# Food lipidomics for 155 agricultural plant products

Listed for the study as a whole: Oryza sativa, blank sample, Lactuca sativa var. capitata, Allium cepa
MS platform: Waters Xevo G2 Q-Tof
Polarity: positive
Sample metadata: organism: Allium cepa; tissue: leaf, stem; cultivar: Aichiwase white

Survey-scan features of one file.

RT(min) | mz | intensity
7.28 | 1452.991 | 3.3e2
7.28 | 1452.039 | 3.2e2
7.28 | 885.559 | 3.1e2
7.29 | 479.524 | 4.6e2
7.29 | 391.283 | 1.5e3
7.29 | 780.551 | 1.1e3
7.29 | 1107.899 | 6.8e2
7.29 | 898.716 | 5.6e2
7.30 | 759.576 | 7.4e2
7.30 | 129.102 | 6.7e2
7.30 | 647.369 | 6.3e2
7.30 | 611.608 | 5.1e2
7.30 | 552.425 | 4.5e2
7.30 | 550.560 | 3.8e2
7.30 | 767.637 | 3.6e2
7.30 | 964.813 | 2.8e2
7.30 | 1090.868 | 1.1e3
7.30 | 873.580 | 9.4e2
7.30 | 149.024 | 8.6e2
7.30 | 188.959 | 7.6e2
7.30 | 982.299 | 5.0e2
7.30 | 892.547 | 4.0e2
7.30 | 842.723 | 3.8e2
7.30 | 908.536 | 3.5e2
7.30 | 279.158 | 3.1e2
7.31 | 782.567 | 1.5e3
7.31 | 806.750 | 4.2e2
7.31 | 1473.011 | 4.1e2
7.31 | 967.828 | 1.0e3
7.31 | 663.632 | 3.1e2
7.32 | 391.285 | 1.5e3
7.32 | 681.696 | 1.1e3
7.32 | 688.482 | 4.4e2
7.32 | 881.750 | 4.2e2
7.32 | 926.745 | 3.6e2
7.32 | 724.677 | 3.6e2
7.32 | 874.579 | 3.2e2
7.32 | 766.639 | 8.9e2
7.32 | 893.536 | 7.9e2
7.32 | 609.517 | 7.3e2
7.32 | 907.747 | 5.8e2
7.32 | 125.108 | 3.5e2
7.32 | 932.796 | 3.0e2
7.32 | 607.605 | 1.1e3
7.32 | 1444.037 | 8.4e2
7.32 | 715.520 | 5.6e2
7.32 | 1473.993 | 5.5e2
7.32 | 1038.890 | 4.6e2
7.32 | 241.204 | 3.4e2
7.33 | 1471.023 | 6.7e2
7.33 | 1447.952 | 4.8e2
7.33 | 625.634 | 3.9e2
7.33 | 868.730 | 9.7e2
7.33 | 188.956 | 9.5e2
7.33 | 611.541 | 9.2e2
7.33 | 1090.897 | 7.7e2
7.33 | 1451.976 | 5.0e2
7.33 | 608.600 | 4.8e2
7.33 | 190.953 | 4.4e2
7.33 | 885.549 | 4.3e2
7.33 | 895.531 | 4.2e2
7.33 | 871.691 | 3.4e2
7.33 | 540.471 | 3.2e2
7.33 | 887.776 | 3.1e2
7.34 | 681.685 | 1.4e3
7.34 | 836.721 | 9.5e2
7.34 | 914.779 | 7.2e2
7.34 | 873.586 | 6.9e2
7.34 | 610.614 | 4.1e2
7.34 | 1012.846 | 3.0e2
7.35 | 1444.001 | 6.8e2
7.35 | 1453.019 | 2.7e2
7.36 | 859.774 | 5.1e2
7.36 | 682.702 | 3.9e2
7.37 | 790.689 | 7.1e2
7.37 | 780.545 | 6.5e2
7.37 | 898.745 | 5.4e2
7.37 | 1471.982 | 4.1e2
7.38 | 1470.024 | 1.2e3
7.38 | 688.502 | 4.6e2
7.40 | 873.575 | 7.9e2
7.40 | 1451.995 | 4.1e2
7.40 | 167.038 | 3.7e2
7.40 | 1462.959 | 3.2e2
7.42 | 921.773 | 1.1e3
7.42 | 893.547 | 1.0e3
7.42 | 907.762 | 9.0e2
7.42 | 981.620 | 5.4e2
7.42 | 1007.866 | 5.2e2
7.42 | 1024.842 | 5.2e2
7.42 | 920.328 | 4.3e2
7.42 | 1450.972 | 4.2e2
7.42 | 906.783 | 3.6e2
7.42 | 908.521 | 3.1e2
7.44 | 391.338 | 8.0e2
7.44 | 897.674 | 6.4e2
7.44 | 1442.998 | 5.6e2
7.44 | 783.572 | 5.4e2
7.44 | 536.342 | 4.7e2
7.44 | 756.535 | 4.3e2
7.44 | 887.554 | 3.2e2
7.45 | 714.505 | 9.8e2
7.45 | 740.681 | 8.7e2
7.45 | 750.692 | 8.2e2
7.45 | 534.424 | 5.7e2
7.45 | 1011.866 | 4.3e2
7.45 | 645.340 | 4.2e2
7.45 | 964.799 | 3.2e2
7.45 | 118.084 | 2.9e2
7.46 | 758.575 | 1.4e3
7.46 | 177.163 | 9.2e2
7.46 | 928.787 | 8.0e2
7.46 | 665.646 | 6.9e2
7.46 | 583.446 | 5.8e2
7.46 | 912.727 | 4.2e2
7.46 | 907.514 | 4.1e2
7.46 | 540.463 | 3.8e2
7.46 | 913.754 | 3.7e2
7.46 | 129.102 | 3.2e2
7.48 | 688.489 | 5.5e2
7.48 | 269.227 | 5.0e2
7.49 | 1010.848 | 1.2e3
7.49 | 643.344 | 8.4e2
7.49 | 745.575 | 6.2e2
7.49 | 757.548 | 3.2e2
7.50 | 758.566 | 1.6e3
7.50 | 611.558 | 1.2e3
7.50 | 1008.807 | 1.1e3
7.50 | 705.635 | 7.8e2
7.50 | 887.823 | 6.8e2
7.50 | 663.659 | 5.2e2
7.50 | 1450.994 | 4.7e2
7.50 | 1049.853 | 4.6e2
7.50 | 926.745 | 4.3e2
7.50 | 171.147 | 3.5e2
7.51 | 1035.889 | 1.2e3
7.51 | 846.764 | 1.2e3
7.51 | 887.790 | 6.4e2
7.51 | 884.771 | 3.2e2
7.51 | 1452.017 | 3.1e2
7.51 | 973.799 | 3.0e2
7.51 | 1039.892 | 2.8e2
7.52 | 782.645 | 8.9e2
7.52 | 959.815 | 8.0e2
7.52 | 921.740 | 5.8e2
7.52 | 976.827 | 4.0e2
7.53 | 782.563 | 1.3e3
7.53 | 170.130 | 9.9e2
7.53 | 635.629 | 7.0e2
7.53 | 780.558 | 5.1e2
7.53 | 888.805 | 4.9e2
7.53 | 457.386 | 4.7e2
7.53 | 1049.878 | 4.2e2
7.53 | 575.521 | 3.8e2
7.53 | 392.287 | 3.7e2
7.53 | 1466.018 | 3.5e2
7.53 | 712.498 | 3.4e2
7.53 | 584.439 | 3.3e2
7.53 | 811.732 | 3.2e2
7.54 | 759.576 | 1.0e3
7.54 | 847.764 | 6.1e2
7.54 | 918.743 | 5.4e2
7.54 | 1038.880 | 5.0e2
7.54 | 612.553 | 4.6e2
7.54 | 575.501 | 4.4e2
7.54 | 679.571 | 4.2e2
7.54 | 974.798 | 3.3e2
7.54 | 397.307 | 3.3e2
7.54 | 1472.047 | 3.0e2
7.55 | 766.689 | 1.4e3
7.55 | 149.931 | 1.3e3
7.55 | 690.506 | 1.2e3
7.55 | 613.553 | 1.0e3
7.55 | 746.605 | 5.5e2
7.55 | 255.212 | 3.7e2
7.55 | 672.623 | 3.1e2
7.56 | 1009.845 | 1.5e3
7.56 | 749.624 | 1.1e3
7.56 | 597.426 | 8.8e2
7.56 | 625.431 | 8.1e2
7.56 | 844.621 | 6.1e2
7.56 | 335.275 | 4.9e2
7.56 | 671.597 | 4.6e2
7.56 | 338.339 | 4.6e2
7.56 | 580.420 | 4.2e2
7.56 | 666.640 | 3.9e2
7.56 | 204.180 | 3.8e2
7.56 | 540.479 | 3.7e2
7.56 | 1418.994 | 3.4e2
7.56 | 860.775 | 3.2e2
7.58 | 1180.785 | 1.6e3
7.58 | 445.373 | 1.4e3
7.58 | 1179.797 | 1.4e3
7.58 | 444.379 | 1.3e3
7.58 | 858.779 | 8.2e2
7.58 | 1035.871 | 7.2e2
7.58 | 1465.017 | 6.7e2
7.58 | 543.492 | 5.3e2
7.58 | 579.416 | 4.9e2
7.58 | 189.163 | 3.4e2
